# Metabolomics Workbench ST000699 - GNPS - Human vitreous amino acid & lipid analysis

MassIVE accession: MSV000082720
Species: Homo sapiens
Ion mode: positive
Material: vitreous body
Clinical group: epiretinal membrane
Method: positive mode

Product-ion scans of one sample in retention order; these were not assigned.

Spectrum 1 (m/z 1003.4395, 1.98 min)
455.6753 ... 1.86
457.1539 ... 51.07
511.3600 ... 2.59
511.5609 ... 1.22
513.2144 ... 59.18
513.2653 ... 1.02
513.3648 ... 0.82
532.3301 ... 0.83
879.1843 ... 0.80
1003.4308 ... 100.00

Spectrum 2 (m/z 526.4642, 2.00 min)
89.0612 ... 15.14
133.0864 ... 30.63
177.1123 ... 14.95
221.1381 ... 4.47
239.1491 ... 3.90
283.1755 ... 4.77
309.1919 ... 1.50
327.2022 ... 100.00
509.4051 ... 22.93
524.7439 ... 2.16

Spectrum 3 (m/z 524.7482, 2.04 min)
59.0637 ... 60.88
87.0457 ... 43.13
198.0811 ... 40.28
327.2097 ... 91.57
339.0978 ... 40.52
387.1923 ... 43.30
395.0939 ... 74.37
451.1660 ... 84.16
515.3572 ... 59.96
516.3676 ... 100.00

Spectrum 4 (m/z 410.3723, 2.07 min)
59.0649 ... 52.44
133.0882 ... 10.32
149.0244 ... 6.07
175.1023 ... 5.26
262.9749 ... 3.22
375.2546 ... 7.06
393.2774 ... 1.97
393.3215 ... 11.83
410.3742 ... 100.00

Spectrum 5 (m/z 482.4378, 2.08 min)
89.0610 ... 17.68
133.0862 ... 26.86
177.1123 ... 14.95
195.1229 ... 3.55
221.1382 ... 1.68
239.1495 ... 4.09
283.1760 ... 100.00
465.3785 ... 30.88
480.8621 ... 1.37

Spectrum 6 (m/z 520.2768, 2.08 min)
83.0493 ... 1.96
171.1157 ... 3.40
227.0473 ... 3.96
257.0585 ... 3.79
283.1133 ... 3.84
313.1199 ... 25.27
369.1823 ... 5.89
447.1932 ... 38.13
503.2559 ... 100.00
520.2803 ... 10.59

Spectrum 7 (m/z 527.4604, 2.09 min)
89.0609 ... 25.45
133.0867 ... 38.98
134.0898 ... 10.38
177.1125 ... 16.18
178.1159 ... 6.93
327.2026 ... 100.00
328.2053 ... 98.73
454.1274 ... 14.75
510.1866 ... 39.84
510.4091 ... 36.66

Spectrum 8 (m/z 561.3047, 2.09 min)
59.0634 ... 10.26
59.0790 ... 1.84
440.9531 ... 11.08
561.3077 ... 100.00

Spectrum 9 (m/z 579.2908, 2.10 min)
59.0653 ... 61.77
88.1105 ... 14.50
262.9807 ... 22.54
312.9170 ... 32.81
414.9843 ... 81.84
432.9751 ... 38.59
458.9260 ... 19.87
458.9804 ... 19.87
465.1663 ... 100.00
577.4220 ... 22.29

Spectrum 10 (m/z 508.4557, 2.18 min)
88.1137 ... 45.83
147.0182 ... 7.31
321.0208 ... 12.74
377.0946 ... 12.95
378.0909 ... 15.55
379.0976 ... 45.12
434.1657 ... 14.82
435.1636 ... 100.00
491.2248 ... 65.72
508.4557 ... 68.16

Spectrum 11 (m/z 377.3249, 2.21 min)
89.0615 ... 11.88
133.0867 ... 12.94
177.1130 ... 4.55
195.1228 ... 61.77
214.9551 ... 4.89
256.9652 ... 100.00
274.9756 ... 30.49
295.1947 ... 26.29
313.2059 ... 8.78
321.0298 ... 5.53

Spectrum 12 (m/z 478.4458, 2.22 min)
88.1137 ... 19.48
102.1285 ... 100.00
316.2200 ... 8.27
327.2488 ... 7.77
377.1979 ... 89.65
393.1505 ... 12.06
395.2088 ... 33.45
436.1758 ... 10.46
461.3014 ... 13.06
478.4503 ... 39.92

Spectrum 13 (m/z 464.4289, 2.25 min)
88.1129 ... 100.00
163.0530 ... 15.22
171.1398 ... 29.37
257.0287 ... 49.47
257.0462 ... 18.31
258.0299 ... 15.52
258.0450 ... 16.52
298.1199 ... 11.92
354.1839 ... 36.12
464.4335 ... 90.89

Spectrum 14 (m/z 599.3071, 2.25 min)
69.0474 ... 11.13
119.0858 ... 21.59
133.0700 ... 6.01
263.1312 ... 5.07
457.1520 ... 4.46
457.1822 ... 4.46
531.2579 ... 20.92
531.2803 ... 60.89
582.2393 ... 40.94
599.3069 ... 100.00

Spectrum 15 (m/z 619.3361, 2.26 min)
88.0805 ... 4.47
88.1125 ... 100.00
89.1153 ... 16.84
119.0839 ... 21.70
263.1288 ... 10.82
531.2753 ... 73.63
532.2757 ... 11.00
559.4528 ... 4.51
602.3883 ... 9.36
619.3391 ... 50.67

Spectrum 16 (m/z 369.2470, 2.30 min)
119.0889 ... 6.92
173.1300 ... 4.33
237.1467 ... 2.53
308.1537 ... 5.77
310.1687 ... 39.11
328.1826 ... 5.96
369.2503 ... 100.00

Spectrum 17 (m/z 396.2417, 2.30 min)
98.9803 ... 1.33
295.1943 ... 100.00
295.2354 ... 1.74
313.2064 ... 38.99
314.1726 ... 1.35
331.2161 ... 3.64
336.2116 ... 1.83
355.2117 ... 17.79
355.2466 ... 1.59
373.2249 ... 7.01

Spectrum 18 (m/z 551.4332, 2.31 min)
119.0852 ... 33.11
120.0891 ... 13.28
237.1631 ... 12.14
238.1683 ... 8.86
295.1949 ... 91.31
309.1372 ... 8.57
313.2043 ... 39.43
331.2157 ... 8.51
534.2940 ... 100.00
551.4335 ... 83.35

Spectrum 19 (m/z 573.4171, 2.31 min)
274.9801 ... 3.25
317.1836 ... 4.19
384.3177 ... 13.07
412.3503 ... 13.83
453.1823 ... 72.31
453.2210 ... 3.76
471.1915 ... 39.67
513.1429 ... 3.56
513.1960 ... 8.76
573.4168 ... 100.00

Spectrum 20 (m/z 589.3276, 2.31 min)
59.0636 ... 10.78
311.2603 ... 1.37
531.2626 ... 1.53
587.4185 ... 0.80
587.4510 ... 1.07
589.3256 ... 100.00

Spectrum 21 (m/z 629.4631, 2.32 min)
89.0609 ... 14.30
133.0872 ... 34.36
134.0888 ... 7.14
177.1119 ... 16.15
178.1165 ... 7.46
415.2546 ... 77.83
416.2576 ... 100.00
588.3995 ... 14.43
612.4756 ... 20.59
627.4710 ... 6.68

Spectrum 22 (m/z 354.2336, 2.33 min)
103.0760 ... 5.11
180.9765 ... 4.23
295.1956 ... 100.00
313.2066 ... 43.43
314.2147 ... 5.02
319.2924 ... 5.90
331.2116 ... 4.29
337.2247 ... 6.07
337.3181 ... 5.20
354.2299 ... 52.39

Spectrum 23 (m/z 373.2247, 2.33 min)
59.0634 ... 27.34
98.9759 ... 11.07
271.9426 ... 63.87
289.9520 ... 33.45
295.1956 ... 100.00
313.1923 ... 11.15
313.2080 ... 33.79
332.2784 ... 10.14
355.2267 ... 20.26
356.1137 ... 17.49

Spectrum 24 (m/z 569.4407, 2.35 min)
191.1437 ... 25.19
458.1564 ... 50.14
468.1643 ... 100.00
468.1824 ... 16.91
487.1778 ... 34.48
487.2121 ... 17.24
528.2308 ... 44.89
537.2909 ... 27.15

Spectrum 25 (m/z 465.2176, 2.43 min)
119.0853 ... 4.63
197.0731 ... 4.92
220.1252 ... 28.34
223.1479 ... 12.79
225.0647 ... 4.85
235.1481 ... 100.00
237.1649 ... 15.58
281.1092 ... 6.10
313.1357 ... 6.56
331.1458 ... 87.45

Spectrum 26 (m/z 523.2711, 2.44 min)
59.0634 ... 17.93
235.1447 ... 4.02
256.9622 ... 2.10
337.2285 ... 1.20
416.9308 ... 2.01
440.9469 ... 4.59
446.6959 ... 2.77
460.9619 ... 2.82
463.0642 ... 1.41
523.2707 ... 100.00

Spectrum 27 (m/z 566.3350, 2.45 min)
88.1102 ... 1.96
102.1272 ... 100.00
331.1473 ... 7.61
338.2413 ... 11.54
401.8805 ... 8.38
455.1322 ... 26.76
525.2088 ... 47.90

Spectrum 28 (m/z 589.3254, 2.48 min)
59.0629 ... 17.31
119.0854 ... 0.51
589.3260 ... 100.00

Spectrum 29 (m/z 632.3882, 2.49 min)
60.0832 ... 1.65
88.1096 ... 1.00
88.1175 ... 4.00
102.1276 ... 33.37
103.1321 ... 3.24
119.0831 ... 1.16
406.3254 ... 2.15
632.3841 ... 100.00

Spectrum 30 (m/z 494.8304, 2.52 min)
59.0614 ... 58.34
59.0684 ... 100.00

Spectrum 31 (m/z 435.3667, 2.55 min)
89.0640 ... 19.14
120.0918 ... 6.67
133.0851 ... 23.40
147.0215 ... 4.92
229.0018 ... 25.32
239.1501 ... 100.00
375.2348 ... 8.84
379.1091 ... 20.74
418.3061 ... 15.56
435.3628 ... 94.19

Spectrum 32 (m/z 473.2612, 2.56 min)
59.0625 ... 12.86
59.0725 ... 1.92
293.2289 ... 3.68
295.2079 ... 0.92
309.2167 ... 0.94
315.2283 ... 9.85
327.2276 ... 1.94
456.2601 ... 2.29
473.2646 ... 100.00

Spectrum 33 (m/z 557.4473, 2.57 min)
59.0636 ... 100.00
177.1117 ... 8.73
372.1042 ... 12.66
374.1079 ... 44.42
431.2295 ... 13.62
497.2803 ... 14.63
513.2068 ... 17.34
540.2678 ... 7.63
540.3350 ... 38.12
557.4458 ... 91.63

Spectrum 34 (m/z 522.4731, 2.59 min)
88.1134 ... 36.28
350.2426 ... 3.93
356.2755 ... 15.88
377.2627 ... 8.17
378.2732 ... 17.72
522.4718 ... 100.00

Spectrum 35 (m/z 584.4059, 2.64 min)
163.1131 ... 2.46
164.1191 ... 1.60
203.1407 ... 2.97
204.1477 ... 2.23
219.1459 ... 1.06
219.1740 ... 100.00
220.1773 ... 81.08
511.2880 ... 1.76
511.3122 ... 3.10
567.3597 ... 4.45

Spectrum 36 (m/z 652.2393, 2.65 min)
635.2856 ... 100.00
635.3366 ... 6.88
643.2783 ... 3.46
643.3213 ... 10.38
644.2993 ... 13.85

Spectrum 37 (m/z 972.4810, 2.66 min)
525.1770 ... 1.63
581.2425 ... 13.85
637.3048 ... 100.00
654.3312 ... 28.98
972.4814 ... 17.94

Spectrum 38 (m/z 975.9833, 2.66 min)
581.2350 ... 16.89
637.3026 ... 100.00
638.3077 ... 70.78
639.3079 ... 16.55
654.3260 ... 18.25
655.3337 ... 13.89
659.2862 ... 71.99
660.2910 ... 59.75
661.2969 ... 13.01
967.4434 ... 8.81

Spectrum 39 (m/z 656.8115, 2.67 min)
525.1777 ... 4.25
526.1810 ... 5.89
527.1865 ... 9.50
581.2411 ... 16.66
582.2457 ... 10.96
583.2476 ... 42.53
637.3038 ... 41.46
639.3110 ... 100.00
654.3286 ... 5.70
656.8098 ... 8.58

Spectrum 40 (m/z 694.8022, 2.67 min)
407.2601 ... 5.82
525.1826 ... 11.59
579.5346 ... 62.45
581.2438 ... 50.20
637.3019 ... 100.00
656.2745 ... 22.05
665.2744 ... 6.37
677.4045 ... 7.51
686.2919 ... 35.42
694.8029 ... 67.63

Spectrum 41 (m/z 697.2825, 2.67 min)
59.0635 ... 2.43
393.0874 ... 1.54
525.1757 ... 6.46
581.2409 ... 32.96
582.2430 ... 2.61
637.3032 ... 100.00
637.3934 ... 1.16
638.3058 ... 8.69
659.2812 ... 5.24
697.2809 ... 5.47

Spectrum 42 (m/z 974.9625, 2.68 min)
581.2407 ... 14.39
637.3049 ... 100.00
638.3045 ... 11.69
639.3101 ... 10.70
640.3130 ... 6.20
654.3298 ... 16.63
655.3311 ... 3.48
659.2849 ... 66.70
966.4488 ... 3.98
974.9561 ... 75.54

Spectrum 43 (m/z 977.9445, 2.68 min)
637.3038 ... 1.62
659.2853 ... 98.63
659.7894 ... 3.92
660.2866 ... 36.08
696.3731 ... 1.00
977.9355 ... 100.00

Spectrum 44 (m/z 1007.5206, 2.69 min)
369.2960 ... 16.14
370.2997 ... 17.16
371.3008 ... 6.31
581.2377 ... 8.43
637.3045 ... 100.00
638.3069 ... 6.54
654.3307 ... 24.85
724.4082 ... 75.39
947.5141 ... 10.34
1007.5114 ... 20.23

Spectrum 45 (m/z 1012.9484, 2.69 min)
376.3179 ... 15.28
581.2576 ... 2.43
637.2960 ... 9.25
637.3167 ... 4.04
654.3342 ... 3.10
660.2872 ... 2.45
735.2663 ... 2.74
974.4289 ... 100.00
974.9321 ... 4.14
1012.9464 ... 33.23

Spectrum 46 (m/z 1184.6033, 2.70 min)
119.0858 ... 2.40
263.1270 ... 1.20
307.1167 ... 1.58
397.2000 ... 4.76
411.1806 ... 2.54
531.2731 ... 100.00
548.2981 ... 11.63
637.3055 ... 6.80
654.3328 ... 2.62
1184.5929 ... 50.44

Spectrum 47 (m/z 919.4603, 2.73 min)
119.0860 ... 4.43
397.2004 ... 5.77
531.2739 ... 79.05
548.3003 ... 9.16
581.2436 ... 17.36
582.2505 ... 4.18
637.3051 ... 100.00
638.3101 ... 21.81
654.3329 ... 21.39
919.4572 ... 4.65

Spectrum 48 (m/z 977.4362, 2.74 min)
341.2462 ... 3.11
638.3124 ... 7.35
659.2856 ... 92.72
660.2894 ... 12.59
662.2819 ... 3.15
695.3558 ... 5.25
696.3582 ... 10.50
915.4162 ... 4.17
933.2518 ... 10.05
977.4371 ... 100.00

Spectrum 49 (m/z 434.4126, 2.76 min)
88.1130 ... 100.00
135.0789 ... 1.46
316.2371 ... 4.03
327.2593 ... 1.37
349.2050 ... 1.41
374.1636 ... 4.39
399.2789 ... 12.08
400.2263 ... 1.51
417.2140 ... 4.63
434.4187 ... 36.74

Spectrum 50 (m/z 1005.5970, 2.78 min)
369.2980 ... 100.00
531.2618 ... 6.85
669.0234 ... 4.39
724.4194 ... 5.72
735.2631 ... 5.76
902.4559 ... 2.55
945.5020 ... 16.33
945.5341 ... 12.41
963.5079 ... 2.64
1005.5861 ... 26.95

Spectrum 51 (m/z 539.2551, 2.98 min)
107.0494 ... 6.02
131.0851 ... 6.62
159.0796 ... 30.88
175.0167 ... 8.59
231.0771 ... 9.42
253.1192 ... 5.62
374.9747 ... 3.56
483.1541 ... 3.47
483.1981 ... 17.33
539.2559 ... 100.00

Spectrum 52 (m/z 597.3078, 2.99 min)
59.0629 ... 16.65
370.8632 ... 1.26
403.1989 ... 0.98
411.9433 ... 1.00
455.1297 ... 6.89
473.1748 ... 1.42
537.2874 ... 7.77
597.3083 ... 100.00

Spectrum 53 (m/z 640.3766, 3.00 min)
102.1280 ... 29.15
109.0740 ... 2.76
448.8584 ... 3.73
537.2938 ... 4.08
543.0768 ... 17.70
543.0986 ... 2.05
554.2307 ... 2.07
554.2628 ... 5.96
599.1400 ... 4.31
640.3750 ... 100.00

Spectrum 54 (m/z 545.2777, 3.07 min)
165.0325 ... 7.29
183.0412 ... 23.82
229.0020 ... 47.58
355.2815 ... 7.44
356.2849 ... 8.16
379.1075 ... 12.08
383.3163 ... 4.78
384.3159 ... 6.13
435.1691 ... 100.00
545.2830 ... 31.84

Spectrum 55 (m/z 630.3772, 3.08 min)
100.1126 ... 18.02
119.0874 ... 10.13
133.0631 ... 3.98
263.1268 ... 4.94
307.1207 ... 3.02
355.0620 ... 2.87
397.1989 ... 3.84
411.1777 ... 2.47
531.2725 ... 46.66
630.3776 ... 100.00

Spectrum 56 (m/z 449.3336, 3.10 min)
59.0624 ... 100.00
194.9552 ... 16.99
243.0139 ... 14.22
367.2466 ... 11.65

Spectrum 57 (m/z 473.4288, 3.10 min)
58.9072 ... 7.91
59.0634 ... 20.94
88.1138 ... 100.00
414.2714 ... 13.98
473.4279 ... 73.72

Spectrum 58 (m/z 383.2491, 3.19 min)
309.2113 ... 1.88
322.1909 ... 1.17
323.2250 ... 100.00
324.2286 ... 2.45
341.2371 ... 31.69
342.2426 ... 2.21
359.2491 ... 3.56

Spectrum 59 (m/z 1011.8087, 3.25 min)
309.2113 ... 2.93
383.2470 ... 2.38
653.5012 ... 2.47
667.5182 ... 100.00
685.5269 ... 4.19
727.5392 ... 14.65
951.7288 ... 2.71
951.7892 ... 7.51
951.8297 ... 2.04
1011.8084 ... 95.21

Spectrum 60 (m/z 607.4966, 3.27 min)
262.9796 ... 1.27
301.0897 ... 1.36
323.2274 ... 100.00
341.2384 ... 34.47
359.2487 ... 1.49
487.2034 ... 2.17
505.2599 ... 1.32
527.4280 ... 1.35
547.2483 ... 9.57
607.4948 ... 84.33

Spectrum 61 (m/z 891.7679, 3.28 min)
323.2280 ... 47.27
341.2365 ... 27.86
607.4932 ... 100.00
625.5207 ... 15.94
745.4711 ... 8.03
787.4934 ... 18.23
805.5065 ... 10.78
805.5468 ... 13.56
831.4495 ... 10.60
891.7689 ... 63.67

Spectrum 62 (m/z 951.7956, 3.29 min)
323.2194 ... 4.32
323.2315 ... 3.15
341.2354 ... 6.01
607.4957 ... 30.74
625.5165 ... 3.65
666.5129 ... 3.05
667.5190 ... 100.00
891.7699 ... 12.36
891.8020 ... 6.30
951.8015 ... 26.51

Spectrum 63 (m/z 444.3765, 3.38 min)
59.0632 ... 71.34
310.2128 ... 4.56
315.1794 ... 3.87
323.2314 ... 6.62
324.2307 ... 28.47
341.2328 ... 2.52
342.2389 ... 8.58
384.2474 ... 12.83
427.3074 ... 7.04
444.3801 ... 100.00

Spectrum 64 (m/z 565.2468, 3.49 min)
159.0841 ... 4.21
215.1407 ... 9.80
223.0444 ... 18.29
279.1081 ... 5.58
453.1222 ... 18.96
509.1903 ... 18.84
509.1998 ... 7.54
521.2047 ... 2.54
565.2504 ... 100.00

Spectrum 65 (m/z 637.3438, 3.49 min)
353.1842 ... 16.11
525.1754 ... 7.86
525.1981 ... 7.86
581.2294 ... 2.76
581.2477 ... 5.51
581.2803 ... 54.74
628.9510 ... 2.87
637.3369 ... 100.00

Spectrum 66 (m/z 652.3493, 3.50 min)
88.1131 ... 17.21
652.3493 ... 100.00

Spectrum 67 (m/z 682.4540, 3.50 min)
59.0668 ... 8.67
119.0882 ... 14.45
133.0653 ... 11.19
307.1209 ... 12.41
397.2177 ... 10.97
411.1870 ... 12.76
531.2786 ... 18.74
608.2529 ... 11.64
665.3460 ... 66.60
682.4504 ... 100.00

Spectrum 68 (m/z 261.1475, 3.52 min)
98.9764 ... 100.00
99.9780 ... 20.52
99.9847 ... 21.74
140.0041 ... 23.24
141.0081 ... 23.32
158.0107 ... 9.26
158.9964 ... 34.05
159.0369 ... 21.67
160.0029 ... 26.84
160.0450 ... 9.32

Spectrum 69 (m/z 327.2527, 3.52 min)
57.0718 ... 11.82
127.1123 ... 21.71
152.0563 ... 12.44
153.0684 ... 10.71
174.9900 ... 9.54
215.0234 ... 33.83
251.0507 ... 38.82
310.1968 ... 7.62
310.3131 ... 17.23
327.2538 ... 100.00

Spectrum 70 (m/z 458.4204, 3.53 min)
88.1133 ... 100.00
338.9711 ... 7.15
398.2874 ... 8.62

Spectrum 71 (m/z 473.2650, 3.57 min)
59.0608 ... 33.18
59.0731 ... 6.42
304.9253 ... 4.86
413.2674 ... 73.63
414.2631 ... 43.75
414.2806 ... 11.34
473.2699 ... 100.00

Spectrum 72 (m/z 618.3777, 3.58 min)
88.1129 ... 38.26
228.2651 ... 2.92
531.3008 ... 5.73
616.3919 ... 0.69
618.3784 ... 100.00

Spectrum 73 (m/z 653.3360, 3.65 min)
181.0253 ... 6.92
368.0043 ... 1.05
369.1819 ... 96.34
447.1677 ... 29.98
597.2748 ... 4.75
621.3084 ... 6.29
653.3351 ... 100.00

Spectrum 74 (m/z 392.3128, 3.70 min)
57.0721 ... 2.59
71.0869 ... 3.02
113.1325 ... 2.46
121.0291 ... 2.22
149.0233 ... 100.00
150.0266 ... 48.54
167.0336 ... 13.33
168.0372 ... 6.09
279.1584 ... 4.26
280.1628 ... 6.84

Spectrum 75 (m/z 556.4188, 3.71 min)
119.0863 ... 4.72
133.0656 ... 7.48
177.0894 ... 43.90
357.0598 ... 4.90
371.2341 ... 7.50
373.0830 ... 12.54
414.2739 ... 5.28
482.2018 ... 4.28
494.2414 ... 5.77
556.4222 ... 100.00

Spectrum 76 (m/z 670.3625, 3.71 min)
181.0247 ... 2.49
369.1815 ... 42.11
447.1682 ... 12.23
541.1602 ... 1.66
597.2203 ... 5.98
597.2768 ... 1.48
621.3108 ... 3.06
653.3316 ... 100.00

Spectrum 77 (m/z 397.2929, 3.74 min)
155.0294 ... 21.91
173.0395 ... 35.03
256.9638 ... 22.11
285.1650 ... 19.27
285.1762 ... 15.26
303.1821 ... 24.84
323.2283 ... 15.39
337.2440 ... 79.49
341.2465 ... 13.17
397.2984 ... 100.00

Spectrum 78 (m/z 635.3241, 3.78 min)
163.1124 ... 4.70
203.1415 ... 2.23
219.1714 ... 4.34
271.1994 ... 2.57
361.0930 ... 2.04
467.1347 ... 10.83
523.2000 ... 12.21
579.2649 ... 24.05
579.2842 ... 3.92
635.3262 ... 100.00

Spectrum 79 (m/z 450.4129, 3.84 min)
59.0632 ... 100.00
60.0656 ... 10.91
89.0605 ... 3.97
151.0963 ... 6.27
267.0016 ... 2.63
341.0555 ... 5.73
347.3172 ... 29.74
433.3181 ... 3.92
433.3925 ... 7.39
450.4167 ... 12.00

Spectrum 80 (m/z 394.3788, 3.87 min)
59.0634 ... 100.00
149.0241 ... 24.32
150.0277 ... 28.86
151.0290 ... 38.60
152.0307 ... 11.57
168.0384 ... 7.70
169.0404 ... 5.98
195.1222 ... 23.27
377.3274 ... 15.25
394.3780 ... 41.46

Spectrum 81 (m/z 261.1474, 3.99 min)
98.9763 ... 100.00
99.9793 ... 28.42
116.9894 ... 14.64
140.0005 ... 16.02
141.0042 ... 15.84
158.9957 ... 31.46
159.0331 ... 19.99
159.9996 ... 33.76
177.0082 ... 13.38
261.1443 ... 29.98

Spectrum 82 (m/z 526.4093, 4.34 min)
89.0593 ... 4.35
133.0649 ... 12.68
133.0868 ... 11.72
177.0902 ... 100.00
305.2939 ... 1.65
327.1911 ... 49.81
365.2934 ... 3.61
413.2537 ... 2.88
413.2750 ... 4.32
509.3969 ... 9.60

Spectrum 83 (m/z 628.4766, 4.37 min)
119.0842 ... 3.03
177.0895 ... 33.15
355.0684 ... 9.27
371.1002 ... 11.97
415.2328 ... 9.02
439.3784 ... 6.28
467.3826 ... 2.73
467.4068 ... 6.60
611.4291 ... 15.91
628.4769 ... 100.00

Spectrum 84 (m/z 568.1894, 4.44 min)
223.0627 ... 16.69
237.0782 ... 52.34
267.0006 ... 15.21
281.0520 ... 71.04
299.0627 ... 14.49
355.0697 ... 74.56
371.1019 ... 100.00
503.1062 ... 32.37
519.1387 ... 79.00
568.1896 ... 87.65

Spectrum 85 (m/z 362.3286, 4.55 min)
57.0721 ... 2.86
127.1116 ... 8.40
172.9500 ... 2.02
201.1479 ... 38.48
260.9624 ... 3.10
327.2214 ... 7.64
327.2519 ... 49.07
327.2823 ... 5.90
345.3011 ... 5.35
362.3305 ... 100.00

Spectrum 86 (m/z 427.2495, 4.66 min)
104.9936 ... 2.20
164.9836 ... 13.15
178.9987 ... 16.93
180.9770 ... 7.89
194.9932 ... 4.34
197.0151 ... 2.01
247.0693 ... 8.64
265.0724 ... 3.11
344.9870 ... 7.98
427.2535 ... 100.00

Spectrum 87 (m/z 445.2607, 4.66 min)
179.0033 ... 21.19
247.0642 ... 18.68
297.0050 ... 10.24
322.9105 ... 10.68
340.9832 ... 3.66
427.2527 ... 100.00

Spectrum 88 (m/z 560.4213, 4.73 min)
88.1138 ... 25.00
227.1287 ... 5.54
353.2647 ... 6.90
355.2831 ... 39.23
371.2462 ... 11.80
399.2817 ... 22.02
441.3244 ... 13.50
441.3374 ... 12.87
525.4203 ... 2.81
560.4153 ... 100.00

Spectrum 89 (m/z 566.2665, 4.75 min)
223.0513 ... 15.30
224.0529 ... 13.52
279.1115 ... 7.37
280.1178 ... 8.89
336.1822 ... 6.85
398.0656 ... 5.08
453.1231 ... 8.89
454.1250 ... 24.05
509.1823 ... 18.79
510.1870 ... 100.00

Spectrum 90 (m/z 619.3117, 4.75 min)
454.1178 ... 100.00

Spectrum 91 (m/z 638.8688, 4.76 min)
223.0519 ... 17.59
271.2062 ... 13.76
279.1149 ... 18.27
335.1774 ... 20.40
397.0603 ... 7.04
453.1223 ... 30.42
509.1842 ... 83.30
565.2465 ... 57.81
621.3076 ... 100.00
622.3199 ... 16.72

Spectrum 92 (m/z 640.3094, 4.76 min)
336.1801 ... 4.33
454.1241 ... 4.62
455.1273 ... 6.84
509.1836 ... 3.94
510.1866 ... 17.59
511.1902 ... 27.20
566.2499 ... 8.60
567.2527 ... 25.51
622.3125 ... 11.98
623.3140 ... 100.00

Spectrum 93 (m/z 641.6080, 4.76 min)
337.1839 ... 1.99
455.1270 ... 3.76
456.1296 ... 3.11
510.1869 ... 2.59
511.1906 ... 11.36
512.1934 ... 16.05
567.2535 ... 5.75
568.2568 ... 17.22
623.3136 ... 4.03
624.3182 ... 100.00

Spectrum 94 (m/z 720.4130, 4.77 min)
83.0886 ... 1.40
100.1120 ... 9.78
386.1146 ... 2.02
621.3022 ... 6.58
621.3431 ... 3.84
644.2904 ... 1.56
660.2587 ... 4.22
698.2722 ... 3.80
717.9835 ... 1.65
720.4092 ... 100.00

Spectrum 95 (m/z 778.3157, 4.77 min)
716.9911 ... 1.14
719.2742 ... 100.00
720.2715 ... 3.87
737.2236 ... 4.61
737.2500 ... 8.69
737.2828 ... 17.33
738.2989 ... 1.15
778.3168 ... 35.84

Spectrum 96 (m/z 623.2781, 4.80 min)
223.0518 ... 14.68
224.0549 ... 11.22
280.1171 ... 12.25
336.1805 ... 13.92
454.1271 ... 20.54
455.1278 ... 22.08
510.1849 ... 52.99
511.1906 ... 100.00
566.2514 ... 20.74
567.2531 ... 83.43

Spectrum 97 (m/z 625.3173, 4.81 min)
223.0533 ... 3.21
225.0562 ... 2.53
456.1329 ... 2.46
511.1856 ... 4.16
512.1936 ... 16.22
513.1953 ... 10.60
565.2469 ... 5.47
568.2485 ... 6.58
569.2535 ... 16.74
625.3195 ... 100.00

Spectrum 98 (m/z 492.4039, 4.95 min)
60.0838 ... 2.49
102.1285 ... 100.00
251.0439 ... 4.57
307.1080 ... 5.42
363.1722 ... 16.37
369.0094 ... 2.08
399.0539 ... 1.68
419.2321 ... 10.21
475.2982 ... 21.02
492.4031 ... 30.54

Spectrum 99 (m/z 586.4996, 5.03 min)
88.1137 ... 58.25
133.0867 ... 9.03
327.2608 ... 9.91
383.3141 ... 13.42
413.2693 ... 9.95
425.2959 ... 4.84
425.3367 ... 4.84
425.3605 ... 28.66
569.4248 ... 10.74
586.4982 ... 100.00

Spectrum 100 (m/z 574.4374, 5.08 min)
88.1147 ... 21.23
383.3115 ... 10.54
385.3239 ... 19.02
399.2809 ... 10.22
413.2814 ... 15.32
413.3589 ... 8.76
427.2966 ... 11.13
441.3291 ... 40.72
455.3341 ... 32.18
574.4343 ... 100.00

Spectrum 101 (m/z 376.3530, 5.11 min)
98.9757 ... 11.47
201.1469 ... 15.08
256.9611 ... 63.57
274.9758 ... 24.51
341.2361 ... 16.65
341.2653 ... 9.99
341.3058 ... 48.29
359.2976 ... 12.98
359.3141 ... 21.52
376.3549 ... 100.00

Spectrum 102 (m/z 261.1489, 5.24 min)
98.9756 ... 100.00
99.9791 ... 30.16
140.0025 ... 13.46
141.0046 ... 9.01
158.9960 ... 30.85
159.0334 ... 12.91
159.9979 ... 12.72
160.0348 ... 19.92
201.0234 ... 10.48
201.0660 ... 9.95

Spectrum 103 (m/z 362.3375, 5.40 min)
71.0902 ... 1.57
89.0599 ... 2.19
127.1072 ... 3.40
145.1227 ... 5.03
201.1493 ... 56.49
229.1869 ... 1.41
241.9895 ... 2.17
259.9939 ... 1.50
327.2541 ... 100.00
362.3389 ... 72.80

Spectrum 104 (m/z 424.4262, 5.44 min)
59.0634 ... 100.00
89.0607 ... 4.20
133.0836 ... 2.57
239.1488 ... 32.67
407.3046 ... 31.42
407.3387 ... 46.17

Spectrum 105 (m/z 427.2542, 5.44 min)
164.9866 ... 12.73
178.9977 ... 6.09
179.0055 ... 11.02
180.9782 ... 6.67
247.0126 ... 4.45
247.0713 ... 6.68
261.0749 ... 4.00
263.0413 ... 3.44
263.0596 ... 3.44
427.2497 ... 100.00

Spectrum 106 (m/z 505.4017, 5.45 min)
59.0635 ... 100.00
127.1117 ... 2.11
162.1628 ... 4.77
300.2317 ... 6.49
372.2413 ... 14.45
470.3210 ... 4.06
505.4001 ... 96.48

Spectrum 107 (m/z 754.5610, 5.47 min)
102.1289 ... 100.00
371.2100 ... 9.57
568.7664 ... 5.92

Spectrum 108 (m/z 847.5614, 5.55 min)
219.1737 ... 11.02
394.1954 ... 3.10
552.3414 ... 23.85
574.2512 ... 4.86
630.3192 ... 4.18
718.4057 ... 3.21
770.5085 ... 29.32
774.4644 ... 4.35
830.5272 ... 35.69
847.5560 ... 100.00

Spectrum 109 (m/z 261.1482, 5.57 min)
98.9751 ... 100.00
99.9799 ... 51.77
140.0013 ... 17.67
141.0053 ... 21.05
158.9954 ... 43.81
160.0004 ... 26.24
160.0329 ... 41.90
177.0049 ... 21.10
201.0646 ... 22.48
220.0606 ... 20.76

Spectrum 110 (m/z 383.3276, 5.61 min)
81.0692 ... 2.72
135.1152 ... 4.76
157.1026 ... 3.03
201.1238 ... 3.42
259.2457 ... 3.88
339.0012 ... 4.44
366.3710 ... 12.13
383.3288 ... 100.00

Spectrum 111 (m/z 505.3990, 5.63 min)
59.0635 ... 65.09
127.1159 ... 4.99
149.0232 ... 4.05
327.2603 ... 4.00
470.2591 ... 7.20
505.3956 ... 100.00

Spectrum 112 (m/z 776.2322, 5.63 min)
281.0506 ... 16.24
297.0834 ... 7.46
341.0094 ... 10.22
355.0699 ... 35.74
371.1024 ... 36.55
429.0856 ... 26.54
445.1208 ... 44.26
503.1076 ... 23.93
741.1802 ... 19.57
776.2311 ... 100.00

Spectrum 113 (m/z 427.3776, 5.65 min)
59.0607 ... 10.71
59.0697 ... 16.36
121.0999 ... 3.90
139.1081 ... 25.10
185.1153 ... 100.00
203.1277 ... 12.65
315.2615 ... 18.90
344.9782 ... 49.44
427.3840 ... 77.00

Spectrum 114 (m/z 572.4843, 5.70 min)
127.1132 ... 4.09
155.1421 ... 6.42
355.2690 ... 6.60
355.2895 ... 25.10
383.3156 ... 100.00
411.3477 ... 45.29
414.2696 ... 3.69
439.1996 ... 3.80
467.3817 ... 3.92
572.4822 ... 61.28

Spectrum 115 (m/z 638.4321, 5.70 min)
88.1130 ... 24.41
229.0973 ... 19.79
297.1273 ... 14.29
353.1899 ... 35.54
354.1912 ... 39.97
431.1721 ... 26.11
432.1784 ... 37.63
509.1824 ... 20.83
621.3070 ... 100.00
638.4302 ... 69.68

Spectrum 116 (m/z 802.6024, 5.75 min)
203.1429 ... 4.69
204.1462 ... 1.73
219.1743 ... 100.00
220.1774 ... 70.85
567.3624 ... 1.72
617.3412 ... 1.55
673.4020 ... 2.15
729.4677 ... 9.99
785.5289 ... 45.21
799.9712 ... 4.13

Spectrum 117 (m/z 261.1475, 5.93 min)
98.9749 ... 100.00
98.9871 ... 15.91
99.9775 ... 35.93
140.0000 ... 27.53
141.0065 ... 37.98
158.9929 ... 11.00
159.0023 ... 39.02
159.9958 ... 21.55
201.0600 ... 16.49
219.0481 ... 17.22

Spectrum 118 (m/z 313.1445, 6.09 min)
59.0643 ... 6.70
91.0549 ... 79.35
149.0219 ... 100.00
205.0840 ... 37.43
296.1998 ... 5.00
